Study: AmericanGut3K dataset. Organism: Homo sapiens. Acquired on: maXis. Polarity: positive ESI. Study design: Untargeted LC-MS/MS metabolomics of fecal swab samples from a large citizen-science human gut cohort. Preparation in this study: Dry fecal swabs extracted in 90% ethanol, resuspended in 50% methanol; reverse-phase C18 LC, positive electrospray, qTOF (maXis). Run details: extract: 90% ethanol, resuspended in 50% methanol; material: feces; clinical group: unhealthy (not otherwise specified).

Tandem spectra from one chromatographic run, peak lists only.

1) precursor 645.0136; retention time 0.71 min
>50%	203.0172, 272.1310, 495.5484, 604.7143, 645.0115
15-50%	227.9267, 247.0818, 474.8339, 481.0533, 497.9986, 545.8840, 552.1027, 556.2772, 583.9183

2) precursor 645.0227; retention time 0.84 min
>50%	88.8624, 318.1753, 645.0234
15-50%	226.9939, 292.9025, 294.8340, 331.0494, 351.9614, 392.9447, 453.9790, 498.1618, 523.6183, 538.9817, 603.2242

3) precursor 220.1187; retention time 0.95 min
>50%	220.1203
15-50%	90.0564, 202.1066
<15%	80.9220, 91.0557, 107.0496, 126.0472, 131.0830, 166.0662, 184.0960, 202.0696, 205.2048, 207.0306, 218.1105

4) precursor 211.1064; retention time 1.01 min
>50%	195.1239
15-50%	89.0621
<15%	78.0660, 87.0448, 90.0624, 103.0420, 122.0549, 133.0847, 164.1007, 168.9286, 168.9695, 177.1102, 190.0544, 193.9780

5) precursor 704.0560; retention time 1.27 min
>50%	644.0101
15-50%	602.0232
<15%	98.9581, 236.1166, 394.9517, 437.1559, 454.0074, 522.2798, 581.9754, 603.0373, 609.5002, 644.9171, 678.8030, 687.0089

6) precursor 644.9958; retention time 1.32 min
>50%	164.9861, 309.9911, 342.8404, 383.1117, 391.0101, 436.1062, 436.9868, 451.7399, 467.2579, 550.0598, 563.6287, 581.8201, 582.0070, 602.0250

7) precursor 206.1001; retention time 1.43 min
>50%	188.0711
15-50%	118.0656, 146.0607, 189.0755
<15%	121.0065, 130.0686, 132.0796, 142.0651, 143.0685, 159.0914, 178.1186, 181.0401, 181.9516, 184.9302

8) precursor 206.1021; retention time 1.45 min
>50%	188.0713
15-50%	146.0621
<15%	117.0621, 118.0686, 119.0684, 132.0768, 142.0689, 143.0747, 144.0813, 149.1345, 170.0565, 175.0797, 178.0574, 189.0727

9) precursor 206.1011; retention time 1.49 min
>50%	188.0717
15-50%	146.0617
<15%	118.0647, 125.0340, 130.0673, 132.0787, 142.0614, 143.0757, 144.0786, 147.0613, 149.1361, 159.0902, 170.0575, 189.0761

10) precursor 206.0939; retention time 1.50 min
>50%	188.0713
15-50%	146.0610
<15%	118.0662, 132.0754, 143.0730, 144.0868, 147.0654, 149.0183, 159.0934, 170.0599, 182.1077, 189.0520, 189.0782, 206.0970

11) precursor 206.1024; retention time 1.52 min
>50%	188.0718
15-50%	146.0609
<15%	115.0575, 118.0660, 130.0653, 132.0821, 143.0753, 144.0822, 147.0625, 159.0933, 170.0600, 189.0741, 190.0755, 206.1010

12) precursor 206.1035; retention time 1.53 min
>50%	146.0612, 188.0703
15-50%	118.0662, 189.0756
<15%	89.0613, 115.0557, 131.0656, 132.0801, 144.0827, 145.0808, 147.0625, 149.1389, 159.0945, 170.0631

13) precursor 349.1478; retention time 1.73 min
>50%	349.1469
15-50%	297.3719
<15%	118.0714, 121.0611, 132.1039, 221.0197, 277.0359, 281.9513, 305.9831, 313.9916, 314.3716, 328.1236, 330.1327, 347.1524

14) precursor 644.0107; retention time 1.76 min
>50%	644.0087
<15%	86.8751, 107.0857, 264.9828, 320.0414, 391.0180, 435.9942, 520.7987, 525.4332, 528.0093, 535.8177, 543.1301, 603.1387, 640.9962

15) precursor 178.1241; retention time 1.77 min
>50%	178.1234
15-50%	132.0047
<15%	91.0578, 119.0499, 145.0335, 152.0094

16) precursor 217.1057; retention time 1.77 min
>50%	217.1058
15-50%	212.9601
<15%	97.0157, 113.0619, 128.9865, 154.0874, 171.9514, 189.0405, 194.9438, 204.9142, 212.9413

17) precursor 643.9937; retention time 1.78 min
>50%	339.1122, 348.0557, 450.0936, 513.5306, 518.0131, 528.8342, 540.0004, 542.0335, 599.9706, 601.8602, 602.0170, 622.0363, 641.0110, 642.4332

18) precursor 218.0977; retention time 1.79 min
>50%	148.0555, 172.0975, 176.9314, 186.0731, 200.0911
15-50%	115.0416, 173.1018, 201.0968, 212.9626

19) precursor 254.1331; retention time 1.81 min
>50%	89.0604, 133.0874, 239.1508
15-50%	103.0399, 235.1181
<15%	87.0467, 121.0941, 131.0731, 148.0714, 195.1246, 207.1276, 208.1073, 221.1369, 225.9090

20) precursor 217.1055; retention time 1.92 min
>50%	217.1063
15-50%	154.1240
<15%	84.9618, 118.0221, 134.9397, 170.1246, 170.1559, 190.0464, 193.9467, 194.9456, 199.0574, 200.9879, 207.1236

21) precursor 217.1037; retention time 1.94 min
>50%	217.1063
<15%	128.9860, 131.0043, 136.1257, 154.1227, 172.1132, 173.0583, 180.0027

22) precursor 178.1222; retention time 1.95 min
>50%	178.1251
<15%	101.0085, 117.0699, 119.0483, 136.8750, 150.0105, 151.1193, 156.0381, 156.0985, 157.0540, 165.9734

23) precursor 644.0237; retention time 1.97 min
>50%	281.0815, 641.0303
15-50%	95.0880, 188.0500, 290.9196, 370.0534, 384.9592, 540.7613, 570.1093, 591.1395, 602.0083, 622.0308, 640.4699, 641.0735

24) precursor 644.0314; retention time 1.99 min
>50%	602.0353, 641.5192
15-50%	82.0270, 140.1547, 225.8881, 246.8754, 320.9483, 329.9582, 542.0015, 555.1198, 576.4290, 581.2772, 602.9925, 642.0026

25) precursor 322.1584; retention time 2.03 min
>50%	303.1421
15-50%	164.0696, 248.9028, 252.0734, 264.9650, 269.0383, 294.3402, 304.1461
<15%	152.1037, 189.0446, 259.8865, 266.1377, 279.1277, 298.0240

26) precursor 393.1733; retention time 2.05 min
>50%	393.1715
<15%	106.9051, 176.0764, 211.9722, 213.0138, 224.9784, 256.0083, 306.9977, 315.0926, 318.0653, 318.2060, 345.0472, 362.1425, 383.1353

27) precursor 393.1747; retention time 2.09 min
>50%	393.1744
<15%	109.0041, 127.0147, 198.0082, 261.1312, 273.0584, 277.9952, 296.9404, 303.1168, 305.1585, 333.1282, 334.9420, 346.8642, 391.1642

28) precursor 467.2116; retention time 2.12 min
>50%	467.2114
<15%	191.0902, 196.0976, 213.1260, 305.1608, 306.1616, 315.0710, 317.0011, 361.3388, 366.8710, 411.0472, 445.1665, 465.0474, 465.1362

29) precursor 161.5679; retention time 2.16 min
>50%	126.0454, 139.0520
15-50%	113.0368, 135.0511, 145.0188, 148.0585
<15%	82.0189, 97.9920, 117.0369, 122.0439, 128.0385, 137.0119, 139.1360, 141.1409

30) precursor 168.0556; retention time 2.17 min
>50%	168.0569
15-50%	84.9585, 126.0462, 139.0540, 148.0585
<15%	89.0611, 125.0444, 125.9938, 128.0336, 133.0330, 143.9973, 150.1101, 155.0471, 163.0301

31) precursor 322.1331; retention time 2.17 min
>50%	320.1406
<15%	219.1190, 252.0363, 261.1245, 262.1324, 319.1360, 320.0988

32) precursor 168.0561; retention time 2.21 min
>50%	168.0560
15-50%	139.0533
<15%	84.9615, 95.0301, 97.0247, 100.9882, 114.0438, 126.0455, 135.0471, 142.9902, 145.0260, 148.0601, 156.0669, 163.0292

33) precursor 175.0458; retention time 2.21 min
>50%	175.0456
15-50%	126.0455
<15%	89.0124, 112.9750, 125.0052, 132.0964, 133.0338, 146.0386, 151.0384, 155.0441, 165.1030

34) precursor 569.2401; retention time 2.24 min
>50%	569.2401
<15%	107.0882, 143.0028, 305.0589, 306.9961, 373.1490, 404.4108, 406.4968, 411.1517, 469.1684, 522.7797, 531.2360, 535.5110, 567.1704

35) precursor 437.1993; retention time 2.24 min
>50%	437.2013
<15%	85.0654, 156.0966, 173.0656, 218.9324, 259.1203, 305.1537, 306.8732, 316.1381, 348.0666, 357.3332, 398.9862, 426.9306, 435.2050

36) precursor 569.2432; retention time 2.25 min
>50%	569.2352
<15%	132.1012, 136.0860, 157.0864, 193.0900, 264.1441, 384.8061, 393.9869, 431.1836, 435.0020, 479.3160, 526.9059, 544.3918, 555.2635

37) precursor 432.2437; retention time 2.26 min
>50%	283.1771
15-50%	89.0615, 133.0885, 284.1794, 432.2473
<15%	134.0914, 164.0570, 177.1134, 178.9998, 185.0919, 221.0352, 291.1559, 295.0696, 370.0900

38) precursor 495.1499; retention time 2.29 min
>50%	495.1489
<15%	133.1032, 169.1044, 171.1513, 176.1465, 203.1153, 238.0819, 253.0137, 358.1760, 397.1832, 418.8931, 437.0432, 437.1175, 493.2081

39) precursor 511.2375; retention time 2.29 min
>50%	511.2348
15-50%	349.1859, 509.1596
<15%	207.0893, 239.9734, 269.0637, 275.0852, 293.1633, 298.6936, 363.1657, 411.0678, 429.4578, 432.3394, 454.5568

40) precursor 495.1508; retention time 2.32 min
>50%	495.1515
<15%	151.0362, 179.9974, 183.1498, 193.0563, 195.0611, 239.0934, 241.1026, 375.1945, 395.2006, 403.6658, 477.1830, 493.1092, 493.2125

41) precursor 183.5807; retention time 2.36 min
>50%	161.0665
15-50%	139.0530, 145.0198, 148.0570, 163.0282
<15%	86.0456, 113.0361, 119.0035, 126.0451, 128.0405, 153.9844, 162.0676, 167.0211, 181.0360

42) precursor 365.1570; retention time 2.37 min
>50%	363.1632
<15%	305.1587, 306.1626, 365.1608

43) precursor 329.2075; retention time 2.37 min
>50%	89.0610, 133.0873, 327.2022
15-50%	177.1127
<15%	87.0444, 90.0650, 107.0708, 134.0894, 178.1163, 221.1384, 239.1509, 283.1743, 284.1823, 329.2077

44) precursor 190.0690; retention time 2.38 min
>50%	190.0685
15-50%	161.0652
<15%	87.0237, 111.9021, 130.0036, 139.0524, 141.0518, 146.0291, 147.0277, 148.0572, 163.0300, 168.0544, 174.9585, 181.0322

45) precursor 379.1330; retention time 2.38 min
>50%	377.1418, 379.1338
15-50%	319.1381
<15%	207.0548, 265.1002, 277.0941, 320.1381, 321.1231

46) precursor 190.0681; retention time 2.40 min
>50%	190.0690
15-50%	161.0661
<15%	96.0443, 126.0416, 133.0214, 135.0455, 139.0534, 146.0973, 148.0590, 152.0609, 160.9007, 167.9802, 168.0588, 179.0024

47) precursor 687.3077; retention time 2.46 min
>50%	687.3046
<15%	189.1729, 255.0460, 279.1471, 394.2072, 465.1171, 491.5738, 525.2711, 526.2588, 544.1199, 602.0229, 622.0298, 650.2752, 660.9423

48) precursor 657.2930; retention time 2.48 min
>50%	657.2925
<15%	127.9168, 263.1047, 303.0486, 332.1257, 374.0971, 393.2133, 399.9220, 403.0957, 449.4399, 525.2289, 541.6032, 592.3660, 622.0227

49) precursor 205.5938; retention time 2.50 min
>50%	161.0665, 183.0795
15-50%	139.0524, 145.0179, 163.0286
<15%	89.0597, 100.9924, 126.0449, 148.0587, 160.0577, 174.0738, 181.0428, 189.0456, 204.0798

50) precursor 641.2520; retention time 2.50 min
>50%	371.2274
15-50%	89.0603, 133.0868, 271.0324, 372.2307
<15%	134.0890, 156.0130, 177.1127, 221.1412, 265.1651, 327.2048, 373.2309

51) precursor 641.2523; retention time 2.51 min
>50%	371.2278
15-50%	133.0871
<15%	89.0610, 156.0130, 177.1141, 178.1213, 221.1389, 271.0332, 327.1993, 372.2306, 373.2265

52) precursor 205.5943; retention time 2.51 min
>50%	161.0656, 183.0788
15-50%	145.0176, 163.0268, 189.0452
<15%	117.0073, 126.0458, 139.0518, 152.0621, 171.9876, 174.0738, 181.0362, 184.0790, 190.0037

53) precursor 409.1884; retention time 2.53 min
>50%	407.1898
<15%	349.1841, 350.1867, 409.1910

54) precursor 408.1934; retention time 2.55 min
>50%	349.1843, 408.1926
<15%	350.1891, 351.1897

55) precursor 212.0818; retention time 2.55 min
>50%	212.0841
15-50%	161.0636, 183.0777
<15%	125.0380, 133.0363, 147.1123, 151.0310, 152.0664, 159.0548, 161.1058, 163.0275, 178.0538, 190.0713, 207.9651

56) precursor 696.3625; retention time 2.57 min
>50%	415.2608, 696.3599
15-50%	89.0609, 133.0833, 134.0926, 177.1138, 305.1131, 411.0188, 415.2092, 437.2567, 494.3880, 581.8859
<15%	145.0658, 204.1827

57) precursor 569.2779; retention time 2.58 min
>50%	569.2761
<15%	140.9945, 153.0314, 249.0164, 255.0564, 291.0483, 310.0078, 437.2432, 443.0999, 453.5291, 479.2385, 483.2693, 497.0082, 567.2865

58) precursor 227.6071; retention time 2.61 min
>50%	161.0651, 183.0788, 205.0915
15-50%	145.0179, 163.0281, 189.0463, 207.0550
<15%	100.9919, 139.0551, 148.0584, 174.0735, 181.0389, 196.0876, 225.0610

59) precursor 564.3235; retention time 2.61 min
>50%	415.2487, 564.3262
15-50%	89.0609, 133.0877, 416.2542, 561.3263
<15%	178.0581, 189.0483, 201.0137, 255.0584, 359.6992, 473.8955, 475.1862, 529.1334

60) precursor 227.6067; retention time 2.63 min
>50%	161.0651, 183.0792, 205.0916, 207.0555
15-50%	145.0177, 163.0273, 189.0423
<15%	89.0590, 126.0450, 139.0555, 174.0770, 181.0377, 208.0607, 225.0637

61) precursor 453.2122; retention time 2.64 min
>50%	451.2156
<15%	393.2098, 394.2116, 453.2177

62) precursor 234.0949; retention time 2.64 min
>50%	234.0952
15-50%	139.0542, 155.0502, 161.0660, 183.0806, 205.0925
<15%	88.9894, 147.0371, 148.0589, 159.0504, 168.0572, 174.0708, 203.0769, 207.0566

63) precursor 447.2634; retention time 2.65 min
>50%	429.2338
15-50%	89.0607, 103.0402, 133.0871, 430.2374
<15%	87.0453, 147.0657, 177.1136, 191.0921, 221.1383, 235.1182, 393.2097, 431.2380, 447.2641

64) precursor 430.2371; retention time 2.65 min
>50%	415.2541
15-50%	89.0607, 103.0401, 133.0869, 177.1130
<15%	87.0448, 131.0702, 191.0917, 221.1396, 235.1182, 265.1668, 371.2263, 416.2572, 430.2381

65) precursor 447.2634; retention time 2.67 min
>50%	429.2344
15-50%	89.0609, 103.0402, 133.0869, 393.2085, 430.2346
<15%	87.0459, 147.0659, 175.0970, 177.1140, 235.1171, 383.2284, 431.2373, 447.2634

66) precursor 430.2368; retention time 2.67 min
>50%	133.0871, 415.2536
15-50%	89.0609, 103.0407, 177.1129
<15%	87.0458, 175.0975, 191.0911, 221.1379, 235.1188, 265.1690, 327.1992, 416.2557, 430.2397

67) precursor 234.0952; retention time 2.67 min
>50%	234.0926
15-50%	139.0565, 189.0426
<15%	78.9540, 126.0440, 133.0158, 148.0604, 163.0309, 164.0352, 174.0757, 177.0543, 183.0810, 205.0924, 229.9989

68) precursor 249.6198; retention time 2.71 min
>50%	207.0558, 227.1055
15-50%	145.0182, 161.0633, 163.0293, 183.0813, 189.0448, 205.0927, 233.0697
<15%	89.0607, 139.0525, 174.0728, 181.0407, 196.0871

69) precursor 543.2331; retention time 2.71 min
>50%	497.2284
15-50%	251.0789
<15%	163.0267, 189.0436, 203.1116, 207.0592, 233.0720, 277.0985, 303.1147, 321.1281, 453.2072, 482.2608, 498.2285, 541.2802

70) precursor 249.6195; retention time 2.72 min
>50%	227.1050
15-50%	161.0663, 163.0285, 183.0788, 189.0444, 205.0917, 207.0564, 233.0706
<15%	139.0549, 145.0177, 148.0580, 174.0746, 181.0385, 196.0859

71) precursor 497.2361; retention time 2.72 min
>50%	495.2404
15-50%	497.2372
<15%	437.2360, 438.2436

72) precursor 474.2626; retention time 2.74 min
>50%	459.2809
15-50%	89.0610, 133.0867, 177.1133
<15%	87.0454, 103.0402, 131.0723, 175.0986, 221.1391, 265.1648, 309.1920, 371.2272, 415.2554, 460.2838

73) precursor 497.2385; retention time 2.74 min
>50%	495.2418
<15%	437.2367, 438.2399, 497.2429

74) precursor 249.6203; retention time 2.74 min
>50%	227.1062, 233.0709
15-50%	161.0627, 183.0820, 189.0468, 205.0911, 207.0562
<15%	145.0162, 148.0532, 152.0591, 160.0555, 163.0291, 196.0845, 231.0492

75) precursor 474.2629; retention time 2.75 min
>50%	459.2810
15-50%	89.0610, 133.0870, 177.1129
<15%	87.0453, 103.0402, 134.0890, 175.0970, 178.1173, 221.1394, 265.1650, 415.2527, 460.2834, 474.2618

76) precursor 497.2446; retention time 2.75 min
>50%	495.2416
<15%	437.2357, 438.2391, 497.2440

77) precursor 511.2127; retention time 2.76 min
>50%	509.2219
<15%	393.2117, 451.2133, 452.2187, 511.2115

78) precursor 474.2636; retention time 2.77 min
>50%	459.2794
15-50%	89.0609, 103.0401, 133.0871, 177.1135
<15%	87.0445, 147.0651, 175.0995, 221.1408, 235.1178, 265.1637, 459.2275, 460.2804, 474.2630

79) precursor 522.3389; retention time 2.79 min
>50%	503.3065, 520.3329
15-50%	89.0609, 133.0869, 177.1133, 504.3103
<15%	87.0448, 134.0905, 221.1389, 265.1655, 415.2534, 459.2810, 505.3140, 522.3386

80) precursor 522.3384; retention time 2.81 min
>50%	133.0869, 503.3071, 520.3329
15-50%	89.0609, 177.1128, 504.3097
<15%	87.0451, 134.0904, 221.1395, 265.1671, 309.1911, 459.2817, 505.3107, 522.3375

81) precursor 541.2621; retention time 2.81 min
>50%	539.2668, 541.2635
<15%	481.2625, 482.2689

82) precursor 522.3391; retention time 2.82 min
>50%	133.0871, 503.3065, 520.3326
15-50%	89.0608, 177.1130, 504.3107
<15%	87.0450, 134.0911, 221.1394, 265.1659, 309.1912, 415.2545, 505.3108, 522.3403

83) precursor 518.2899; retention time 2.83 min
>50%	503.3066
15-50%	89.0609, 133.0871, 177.1133
<15%	87.0456, 103.0397, 131.0710, 134.0916, 175.0971, 221.1393, 265.1650, 309.1918, 415.2552, 504.3096

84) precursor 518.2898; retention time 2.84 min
>50%	503.3068
15-50%	89.0611, 133.0869, 177.1130, 504.3089
<15%	87.0457, 103.0401, 131.0707, 191.0918, 221.1387, 235.1196, 265.1646, 309.1906, 371.2285

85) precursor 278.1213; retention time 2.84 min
>50%	278.1215
15-50%	146.0424, 161.0639, 168.0569, 181.0652, 227.1042, 233.0724, 234.0934
<15%	183.0772, 189.0428, 196.0935, 205.0928, 207.0544, 225.0902

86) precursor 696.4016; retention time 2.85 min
>50%	696.4016
15-50%	133.0877, 547.3324
<15%	89.0604, 134.0899, 177.1137, 307.1754, 352.9261, 394.1233, 462.9067, 495.3064, 548.3395, 636.9313, 651.6122

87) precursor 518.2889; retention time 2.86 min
>50%	89.0610, 503.3064
15-50%	103.0392, 133.0869, 177.1120, 504.3120
<15%	87.0456, 131.0711, 147.0652, 175.0971, 221.1408, 235.1173, 265.1651, 518.2835

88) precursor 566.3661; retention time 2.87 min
>50%	547.3330, 564.3585
15-50%	89.0609, 133.0870, 177.1130, 548.3358
<15%	87.0453, 134.0901, 221.1383, 309.1905, 549.3362, 566.3651

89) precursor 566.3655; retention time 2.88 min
>50%	547.3327, 564.3590
15-50%	89.0608, 133.0870, 548.3359
<15%	87.0451, 134.0900, 177.1129, 221.1392, 265.1660, 549.3392, 566.3646

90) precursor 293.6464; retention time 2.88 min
>50%	233.0718, 251.0822, 271.1323
15-50%	161.0659, 163.0311, 183.0795, 189.0441, 196.0857, 205.0931, 207.0547, 218.1011, 227.1058, 249.1173, 277.0966

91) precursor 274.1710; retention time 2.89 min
>50%	89.0616
15-50%	80.0582, 102.0698, 124.0805, 133.0876, 155.1022, 177.1115
<15%	118.0001, 129.0713, 146.0960, 205.9929, 233.9858, 238.0436, 244.1267
